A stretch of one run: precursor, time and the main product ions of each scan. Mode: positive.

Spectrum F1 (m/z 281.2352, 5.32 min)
69.0382:13 79.0234:18 81.0388:24 83.0551:8 91.0238:9 93.0394:13 95.0567:19 96.0599:5 97.0713:13 105.0424:27 107.0569:15 109.0748:11 119.0626:12 121.0027:6 121.0750:25 123.0924:8 135.0924:8 137.0756:7 145.0789:7 147.0957:7 149.0009:100 150.0034:8 151.1251:7 161.1130:10 175.1279:9 177.1457:6 221.1140:7 266.9818:7

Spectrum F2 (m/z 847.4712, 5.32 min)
124.9776:2 153.0690:1 159.0598:1 161.0741:1 184.0550:37 185.0584:2 189.0930:1 273.1744:1 275.1893:1 293.1975:2 313.2636:7 349.2265:2 365.2265:1 385.2048:2 465.2939:1 469.3226:1 481.2863:1 483.3089:3 484.3061:1 591.2258:7 592.2213:1 659.3608:4 661.4655:1 662.4734:1 685.4171:2 844.5134:2 845.4832:3 847.4716:100

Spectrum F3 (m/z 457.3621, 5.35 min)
95.0565:10 107.0583:17 109.0739:16 121.0752:20 133.0764:13 135.0924:19 145.0794:11 147.0930:20 149.0728:13 149.1084:14 159.0951:12 161.1110:18 163.1271:13 175.1286:16 184.0548:12 185.1122:11 187.1301:11 189.1452:21 199.1308:11 203.1212:10 203.1612:10 205.1404:11 217.1423:11 393.3100:9 439.3155:26 440.3226:11 455.3472:26 457.3621:100

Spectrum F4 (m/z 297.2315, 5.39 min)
67.0204:6 69.0372:5 71.0522:4 79.0224:15 81.0383:27 83.0548:10 91.0242:7 93.0401:21 95.0566:44 97.0359:9 107.0577:23 109.0734:28 111.0529:7 113.0323:6 121.0754:18 131.0609:4 135.0924:30 141.1037:4 147.0917:4 149.1094:8 151.1246:6 153.1054:52 154.1093:4 163.0902:4 169.1379:25 183.1189:100 184.1232:14 251.2227:13

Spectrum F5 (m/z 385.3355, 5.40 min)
69.0366:5 81.0384:11 83.0543:12 93.0402:8 95.0567:14 96.0521:8 97.0361:14 97.0719:9 101.0436:7 103.0217:13 107.0582:8 109.0736:14 111.0536:6 111.0903:6 121.0753:9 123.0920:10 135.0908:5 149.1101:12 268.2871:100 269.2898:20 275.2632:6 282.3023:10 292.2888:50 293.2801:13 310.3000:96 311.2999:26 325.3019:5 385.3355:35

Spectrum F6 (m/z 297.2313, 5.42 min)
67.0216:6 69.0366:7 79.0235:6 81.0389:16 83.0184:5 83.0550:9 91.0247:5 93.0403:15 95.0561:25 107.0577:12 109.0741:26 111.0540:4 113.0323:7 121.0744:19 123.0911:6 131.0606:4 133.0758:4 135.0932:19 145.0783:4 149.0730:5 149.1100:4 151.1243:5 153.1061:22 169.1381:27 183.1189:100 184.1226:8 251.2198:11 279.2230:4

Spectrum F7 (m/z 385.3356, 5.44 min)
60.0108:4 69.0368:4 81.0387:7 83.0548:9 85.0092:5 93.0404:5 95.0561:12 96.0520:7 97.0359:11 97.0721:11 101.0423:5 103.0222:8 107.0575:6 109.0740:11 111.0534:4 111.0898:7 121.0752:7 123.0910:5 135.0928:4 149.1101:9 268.2871:100 269.2910:21 282.3042:9 292.2887:33 293.2780:8 310.2996:60 311.2988:24 385.3352:21

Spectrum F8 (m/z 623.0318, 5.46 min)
125.9657:4 184.0542:4 269.9246:4 289.9324:5 291.9277:4 331.9444:9 351.9520:8 353.9459:4 393.9642:18 413.9707:11 415.9663:12 455.9840:16 457.9790:5 475.9898:18 477.9851:30 478.9894:4 540.0041:86 541.0077:9 558.0153:27 623.0330:100

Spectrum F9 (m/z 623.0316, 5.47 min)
289.9329:5 290.9171:4 331.9444:10 351.9515:7 353.9489:4 393.9631:15 413.9707:12 415.9696:9 455.9832:17 457.9790:4 475.9912:15 477.9860:31 540.0038:77 541.0095:9 545.2166:4 558.0154:25 559.0143:4 605.2391:4 623.0316:100

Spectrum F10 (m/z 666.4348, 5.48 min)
81.0375:2 86.0658:2 103.0228:2 124.9730:6 126.0306:2 131.0239:2 137.0361:2 137.1068:2 139.0874:2 151.0892:2 184.0543:100 185.0549:8 189.0679:2 203.0885:2 207.0829:2 209.0987:2 215.1062:2 249.0630:2 259.1549:17 269.1753:2 279.2236:2 345.1913:4 347.2114:2 385.3334:7 637.2726:2 663.4089:14 664.4133:10 666.4313:12

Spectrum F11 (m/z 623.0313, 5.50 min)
287.9343:4 289.9321:6 291.9276:4 329.9474:4 331.9435:10 333.9394:4 351.9517:6 353.9473:4 393.9628:18 413.9705:10 415.9664:13 455.9829:17 457.9763:6 475.9904:19 477.9843:31 517.2227:4 540.0043:79 541.0078:8 545.2162:12 546.2205:5 558.0145:28 559.0158:4 573.2139:6 605.2397:11 606.2425:6 621.3961:4 623.0309:100

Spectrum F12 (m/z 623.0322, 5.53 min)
269.9259:4 289.9304:5 329.9463:5 331.9431:9 351.9504:7 353.9471:4 393.9644:16 413.9718:11 415.9684:11 455.9834:17 457.9788:6 475.9885:19 477.9862:32 478.9865:4 540.0039:83 541.0061:9 545.2166:7 558.0151:25 605.2400:8 607.2522:4 621.3977:6 623.0316:100

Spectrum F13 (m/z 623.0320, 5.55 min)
287.9367:5 289.9318:6 291.9254:4 329.9484:4 331.9445:11 351.9506:9 353.9489:4 373.9579:4 393.9645:18 395.9630:4 413.9710:12 415.9659:11 455.9824:17 457.9799:5 475.9900:18 477.9856:31 540.0042:86 541.0090:10 545.2172:5 558.0159:28 605.2409:5 623.0317:100

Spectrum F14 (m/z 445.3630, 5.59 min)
81.0389:13 95.0567:21 107.0587:21 109.0747:29 133.0769:20 135.0923:20 145.0791:15 147.0927:32 157.0785:16 159.0948:22 161.0754:21 161.1107:31 163.1263:15 171.0961:22 173.0755:15 175.0910:24 175.1271:17 177.1444:14 191.0883:19 201.1093:18 269.1759:13 287.1887:26 385.3072:13 409.3384:20 427.3502:34 428.3534:20 443.3444:19 445.3618:100

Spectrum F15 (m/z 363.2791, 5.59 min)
109.0747:9 340.3097:5 361.2269:10 361.2661:12 363.2776:100

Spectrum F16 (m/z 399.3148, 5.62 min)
83.0291:6 84.0128:18 95.0556:4 109.0728:4 116.0433:3 119.0591:6 123.0913:7 124.9719:3 135.0930:4 143.0585:24 144.0419:100 145.0443:7 145.0775:3 147.0940:7 149.1084:5 159.0955:3 161.0697:8 161.1096:6 163.1278:4 173.1120:4 184.0540:7 187.1298:4 191.1603:6 195.1221:6 256.2507:14 268.2857:5 292.2957:3 397.3107:4

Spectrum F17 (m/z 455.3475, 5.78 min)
93.0399:19 95.0560:18 105.0420:21 107.0586:28 109.0737:26 119.0595:47 121.0753:29 123.0910:24 133.0770:54 135.0933:35 147.0947:63 149.1095:24 159.0954:22 161.1116:30 163.1273:29 173.1120:26 175.1263:27 187.1300:31 189.1443:79 191.1586:24 201.1460:52 203.1620:100 207.1577:22 215.1629:21 221.1729:19 247.1542:25 453.3286:20 455.3488:26

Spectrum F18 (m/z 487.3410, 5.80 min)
95.0566:2 109.0728:2 121.0745:2 137.1095:4 159.0959:3 161.0747:4 217.1434:2 219.1218:2 231.1583:2 285.1725:5 331.1803:4 333.1944:2 340.2641:4 345.2004:3 359.2165:3 381.3094:9 382.3133:2 409.3032:3 423.3210:33 424.3236:9 427.3147:5 439.3168:2 441.3333:4 469.3268:100 470.3314:32 471.3323:7 485.1090:3 485.3224:5

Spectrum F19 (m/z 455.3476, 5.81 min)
95.0568:32 105.0423:25 107.0587:33 109.0735:34 119.0595:41 121.0750:45 123.0925:17 131.0599:21 133.0767:64 135.0931:59 147.0938:33 149.1099:30 159.0948:28 161.1106:60 163.1270:43 173.1135:26 175.1280:32 177.1459:18 187.1300:24 189.1442:89 191.1604:49 201.1462:48 203.1622:100 215.1635:24 247.1557:24 411.3554:18 421.3390:17 439.3527:22

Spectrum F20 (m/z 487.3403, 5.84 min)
95.0556:2 107.0567:3 109.0747:4 123.0900:3 135.0918:2 137.1079:5 149.1081:3 171.0980:2 285.1737:4 286.1774:2 331.1818:5 333.1961:2 340.2657:4 353.2737:2 381.3063:9 382.3114:3 423.3188:33 424.3236:10 425.3357:3 427.3212:6 439.3200:3 441.3312:3 469.3264:100 470.3307:34 471.3335:5 485.1069:2 485.3219:6 485.3569:6

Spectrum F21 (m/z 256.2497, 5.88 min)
79.0235:1 81.0393:1 88.0455:10 95.0567:1 97.0734:1 102.0630:14 116.0830:2 130.0970:3 144.1132:2 158.1329:1 162.1044:2 172.1490:2 186.1650:2 212.2208:1 256.2495:100

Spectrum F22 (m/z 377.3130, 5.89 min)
69.0370:8 81.0389:9 95.0550:5 107.0584:6 109.0734:6 121.0756:6 142.0535:14 149.1091:10 155.0626:5 157.0795:100 158.0832:13 159.0948:60 160.0995:7 169.0801:6 171.0965:14 173.1124:4 183.0975:13 197.1150:5 199.1288:7 209.1143:6 211.1295:6 223.1328:4 225.1471:6 237.1490:14 251.1637:16 252.1723:12 253.1788:9 377.3127:52

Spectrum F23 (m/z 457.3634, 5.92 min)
93.0398:22 95.0561:46 107.0583:42 109.0736:24 119.0593:23 121.0754:36 135.0927:42 137.1088:19 145.0783:24 147.0943:39 149.1104:100 159.0957:22 161.1110:33 163.1273:68 173.1126:20 175.1279:29 177.1436:29 189.1460:39 191.0875:23 191.1605:38 201.1448:22 203.1616:47 215.1630:22 219.1600:20 233.1740:34 315.2213:94 411.3555:66 412.3593:20

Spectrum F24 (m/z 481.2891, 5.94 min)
95.0562:1 109.0731:1 135.0938:1 140.0473:2 145.0788:1 149.0710:1 151.0543:1 161.0749:1 167.0498:1 168.0450:2 175.0933:1 207.0863:1 355.2160:47 356.2195:13 357.2237:1 373.2267:2 374.2315:1 383.3233:2 384.3297:1 432.3471:1 447.2975:1 479.3094:11 481.2885:100

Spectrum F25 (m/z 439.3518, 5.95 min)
81.0390:10 93.0401:11 95.0569:19 107.0580:14 109.0737:20 119.0595:16 121.0753:27 133.0770:25 135.0927:26 137.1079:10 147.0941:37 149.1103:27 161.1113:19 163.1264:23 175.1283:14 177.1447:11 189.1450:51 191.1604:71 192.1645:17 201.1469:16 203.1620:100 204.1652:16 205.1781:22 215.1625:13 249.1730:9 409.3445:9 421.3361:11 439.3539:19

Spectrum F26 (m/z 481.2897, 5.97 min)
95.0581:1 109.0725:1 140.0463:4 141.0474:1 149.1099:1 151.0533:1 153.0676:2 159.0972:1 165.0696:1 167.0491:1 168.0452:4 203.1626:1 207.0838:1 221.0973:1 355.2158:48 356.2197:11 357.2221:1 373.2275:1 374.2316:1 383.3234:2 384.3281:1 415.3493:1 431.3490:1 478.3391:1 479.2195:1 479.3105:8 479.3457:11 481.2887:100

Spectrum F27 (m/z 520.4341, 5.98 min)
95.0569:1 100.0477:1 102.0266:29 103.0291:1 107.0585:1 109.0743:1 121.0753:1 123.0896:1 135.0918:1 159.0950:1 163.0531:1 171.0986:1 208.0437:1 209.0605:1 217.1039:1 231.1223:1 233.1380:2 245.1384:1 435.3579:1 467.3877:3 468.3886:1 477.3259:4 479.3365:2 491.3143:2 502.4213:3 517.3477:3 518.3489:2 520.4337:100

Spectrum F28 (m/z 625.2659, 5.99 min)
393.9629:3 413.9716:2 451.2084:3 455.9838:3 465.2255:2 466.2328:4 475.9893:4 477.9846:5 492.2128:2 493.2560:3 494.2609:2 503.2396:3 521.2527:5 522.2556:3 538.2559:17 539.2573:6 540.0048:14 541.0054:3 547.2324:3 558.0153:4 565.2438:11 566.2479:8 581.2737:4 607.2547:4 622.0285:100 623.0316:27 623.2499:8 625.2649:33

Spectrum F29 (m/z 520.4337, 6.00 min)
95.0566:1 102.0267:22 103.0298:1 109.0725:1 121.0751:1 123.0936:1 135.0560:1 157.0794:1 159.0956:1 161.0743:1 231.1220:1 393.3457:1 428.3845:1 467.3882:3 468.3893:2 477.3285:9 478.3324:3 479.3093:2 479.3419:1 485.4012:1 491.3111:3 502.4214:4 503.4258:2 517.3440:3 518.3540:1 518.3747:1 518.4230:1 520.4340:100

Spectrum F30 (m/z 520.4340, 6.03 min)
95.0558:2 97.0707:1 100.0467:1 102.0268:19 109.0735:1 135.0934:1 137.0335:1 149.0749:1 153.0305:1 163.0512:1 173.1148:1 184.0500:1 463.3177:1 467.3873:2 468.3961:1 477.3305:10 478.3325:3 479.3106:6 480.3121:2 480.3451:1 485.4001:1 491.3125:2 502.4251:2 503.4225:1 517.3190:1 517.3757:2 518.3506:2 520.4337:100

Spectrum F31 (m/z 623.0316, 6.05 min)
287.9357:4 289.9300:6 331.9438:10 351.9524:7 353.9471:4 393.9642:17 413.9715:12 415.9674:13 455.9835:15 457.9816:5 475.9902:19 477.9849:35 478.9863:4 540.0040:85 541.0058:10 558.0148:29 605.2442:5 621.4280:4 623.0320:100

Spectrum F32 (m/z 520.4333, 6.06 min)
95.0565:1 100.0469:2 102.0270:21 103.0295:1 109.0730:1 123.0909:2 135.0922:1 149.0517:1 157.0804:1 159.1009:1 171.0977:1 184.0565:2 231.1236:2 435.3546:1 463.3198:2 467.3840:3 468.3902:1 477.3307:14 478.3310:5 479.3128:9 480.3486:2 481.3258:2 502.4229:4 517.3499:4 518.3522:3 518.3981:2 518.4548:1 520.4336:100

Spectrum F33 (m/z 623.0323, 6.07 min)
125.9660:6 269.9238:6 287.9361:4 289.9313:7 290.9153:4 331.9436:12 351.9512:9 353.9467:4 373.9557:5 391.9702:4 393.9642:24 395.9601:5 411.9733:4 413.9719:14 415.9666:14 455.9831:21 457.9779:8 475.9883:22 477.9854:43 478.9867:5 540.0037:100 541.0075:11 558.0151:34 573.2137:6 605.2513:5 621.4310:6 623.0313:100

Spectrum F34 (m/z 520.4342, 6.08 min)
95.0572:1 100.0478:1 102.0264:24 103.0295:2 107.0580:2 109.0744:2 135.0923:1 137.0345:1 145.0797:1 159.0953:2 161.0727:1 166.0319:2 231.1222:1 271.1575:1 393.3469:2 452.3882:2 467.3852:4 468.3873:2 477.3305:12 478.3370:3 479.3080:8 480.3134:3 485.3893:1 502.4189:4 503.4211:2 517.3466:5 518.3501:5 520.4337:100

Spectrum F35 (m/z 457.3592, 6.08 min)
95.0570:18 109.0737:19 119.0592:11 121.0749:17 123.0904:14 133.0768:25 135.0931:12 147.0938:19 161.0746:15 165.1049:11 175.1291:15 187.1292:19 189.1445:12 193.1040:23 193.1410:14 215.1275:21 369.3076:16 411.3207:21 421.3415:90 422.3446:35 437.3359:29 438.3422:11 439.3160:42 439.3512:33 440.3188:17 440.3502:12 455.3475:100 457.3591:63

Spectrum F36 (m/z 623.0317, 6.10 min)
289.9290:6 329.9474:4 331.9443:8 351.9510:8 393.9641:20 413.9724:14 415.9657:13 455.9826:16 457.9780:5 475.9894:19 477.9863:32 519.2355:6 536.2369:8 540.0043:89 541.0071:9 558.0156:29 573.2125:5 605.2413:6 621.4382:4 623.0320:100

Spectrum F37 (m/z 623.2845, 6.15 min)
289.9322:8 331.9436:11 351.9511:7 393.9639:21 413.9718:16 415.9664:16 455.9824:21 475.9901:19 477.9853:40 519.2358:7 531.2370:26 532.2399:9 536.2392:18 537.2454:7 540.0043:100 541.0068:11 545.2518:12 549.2502:21 550.2496:7 558.0143:34 559.2326:20 560.2349:8 561.2499:7 591.2603:40 592.2632:18 593.2693:6 621.2697:16 623.2846:93

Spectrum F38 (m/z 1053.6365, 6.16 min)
184.0562:2 259.1566:1 429.3672:1 593.2745:100 594.2780:45 595.2836:11 596.2838:2 607.2463:1 609.2701:2 610.2761:1 631.4200:2 1051.6577:2

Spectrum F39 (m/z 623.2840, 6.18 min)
289.9310:6 331.9439:12 351.9498:8 393.9641:22 413.9695:12 415.9653:12 455.9837:18 457.9775:6 475.9899:23 477.9846:39 531.2365:18 533.2530:11 536.2391:6 540.0043:100 541.0073:10 545.2515:10 549.2477:12 558.0161:31 559.2301:11 561.2485:34 562.2505:13 563.2579:7 591.2596:28 592.2626:11 593.2716:15 594.2779:6 621.2705:89 623.2842:72

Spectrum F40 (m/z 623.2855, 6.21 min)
289.9319:7 331.9435:12 351.9498:6 393.9648:20 413.9715:12 415.9667:12 455.9823:20 475.9892:20 477.9862:35 478.9803:6 531.2358:16 533.2521:11 536.2394:7 540.0039:100 541.0043:12 545.2518:13 549.2473:12 558.0140:32 559.2347:11 560.2337:6 561.2474:39 562.2481:13 591.2596:23 592.2631:9 593.2736:14 594.2817:7 621.2704:99 623.2839:73

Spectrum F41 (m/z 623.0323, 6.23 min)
393.9627:5 415.9665:4 455.9832:6 475.9889:7 477.9851:15 533.2532:4 540.0040:42 541.0077:5 558.0143:12 561.2477:18 562.2522:7 591.2615:7 593.2755:8 621.2701:90 623.0307:100

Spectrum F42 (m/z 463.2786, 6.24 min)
95.0551:1 105.0425:1 107.0568:1 109.0733:2 119.0598:1 121.0736:1 131.0237:1 133.0759:1 135.0926:1 145.0792:1 149.1089:1 151.0543:1 159.0939:1 163.1266:1 165.0687:1 173.1099:1 175.0923:1 177.0338:1 191.0867:1 355.2157:35 356.2186:9 357.2228:2 373.2243:2 443.3560:1 447.3460:1 461.2998:1 461.3563:1 463.2768:100

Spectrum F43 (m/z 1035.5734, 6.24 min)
184.0555:6 259.1549:18 260.1578:8 489.2062:10 528.2662:6 546.2781:5 561.2631:10 562.2676:4 591.2593:13 592.2661:5 593.2748:100 594.2804:38 595.2795:9 693.3638:7 694.3771:4 765.4205:5 766.4313:5 936.5782:7 937.5782:7 969.5723:16 970.5792:16 971.5834:4 1002.5750:37 1003.5759:19 1004.5858:9 1032.6731:4 1033.6580:6 1035.5720:50

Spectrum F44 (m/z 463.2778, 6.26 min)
95.0551:1 107.0567:1 109.0741:1 121.0771:1 123.0906:1 131.0216:1 135.0913:1 136.9977:1 140.0478:1 145.0049:1 147.0928:1 149.1096:1 159.0945:1 177.0336:2 177.0707:1 355.2158:38 356.2200:10 357.2263:1 373.2265:2 427.3514:1 461.2901:1 461.3220:1 463.2780:100

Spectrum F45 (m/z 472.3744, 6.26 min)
95.0565:11 107.0575:9 109.0739:14 121.0752:17 123.0910:10 135.0923:9 137.1085:56 138.1120:7 149.1090:12 161.1108:18 163.1275:9 175.1283:8 177.1433:7 179.1229:9 196.1509:25 203.1629:9 205.1768:16 217.1779:8 231.1948:52 232.1977:10 245.2116:26 257.2144:7 367.3291:25 368.3316:8 426.3665:100 427.3650:41 428.3685:10 454.3641:16

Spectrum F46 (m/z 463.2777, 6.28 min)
81.0387:1 93.0405:1 95.0558:1 97.0722:1 105.0409:1 109.0735:1 121.0742:1 123.0910:1 131.0217:1 135.0916:1 140.0462:1 145.0023:1 145.0787:1 147.0936:1 165.0690:1 167.0476:1 168.0438:1 175.1319:1 177.0333:2 205.1051:1 219.0823:1 355.2153:35 356.2204:10 373.2266:1 445.3223:1 461.3125:1 461.3531:1 463.2776:100

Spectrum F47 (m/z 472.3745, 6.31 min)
95.0566:7 107.0573:7 109.0739:10 121.0754:26 123.0904:12 133.0753:9 135.0931:10 137.1089:64 138.1119:7 149.1102:9 161.1117:20 163.1264:8 175.1281:8 177.1432:10 179.1225:8 189.1450:8 196.1516:18 205.1771:12 217.1784:7 219.1936:7 231.1947:45 232.1990:8 245.2120:21 367.3286:24 368.3309:8 426.3676:100 427.3664:40 454.3601:21

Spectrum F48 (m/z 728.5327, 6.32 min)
93.0397:7 155.1205:17 167.1229:17 184.0535:20 231.1941:7 243.1967:11 247.1905:18 258.2081:8 259.1904:17 260.2242:35 261.2069:10 264.2197:18 272.2458:20 276.2200:100 277.2185:21 278.2343:11 294.2307:36 295.2339:9 336.2811:12 348.2820:15 364.3127:19 514.4622:13 530.4541:24 531.4601:13 532.4680:16 548.4662:78 549.4684:28 550.4771:9

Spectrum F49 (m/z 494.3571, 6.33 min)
81.0393:2 93.0421:2 95.0564:3 109.0729:2 121.0729:3 122.9774:2 135.0943:3 137.0734:2 147.0944:2 149.1102:2 152.0482:2 155.0102:2 166.0266:2 168.0421:2 175.1283:2 183.0058:3 184.0532:2 355.2154:51 356.2209:10 451.3147:9 452.3170:4 453.3273:2 463.2759:4 463.3140:2 464.2797:3 491.3307:7 492.3162:5 494.3571:100

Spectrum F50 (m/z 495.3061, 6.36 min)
81.0379:1 95.0585:1 109.0740:1 135.0943:1 137.1084:1 139.0140:1 151.0158:1 151.0514:1 155.0109:1 163.0484:1 167.0106:1 167.0549:1 183.0059:1 211.1348:1 221.2078:1 223.0797:1 355.2168:30 356.2187:7 357.2244:1 373.2283:1 451.3138:2 452.3164:1 453.3235:1 463.2801:1 477.3284:1 478.3383:1 493.3248:8 495.3048:100

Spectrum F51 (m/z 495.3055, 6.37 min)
95.0570:1 97.0716:1 107.0557:1 109.0736:1 135.0560:1 149.1078:1 163.0506:1 165.0310:1 167.0494:1 169.0281:1 175.1281:1 181.0301:1 183.0076:1 184.0527:1 185.0246:1 299.1512:1 355.2164:31 356.2193:9 357.2238:1 373.2287:2 451.3125:1 452.3139:1 463.2832:1 463.3410:1 477.3366:1 492.3347:1 493.3265:5 495.3051:100

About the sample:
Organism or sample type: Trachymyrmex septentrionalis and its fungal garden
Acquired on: impact HD
Extract: dichloromethane:methanol 2:1
Material: fungus garden
Latitude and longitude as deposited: 39.87 N, 74.53 W
Data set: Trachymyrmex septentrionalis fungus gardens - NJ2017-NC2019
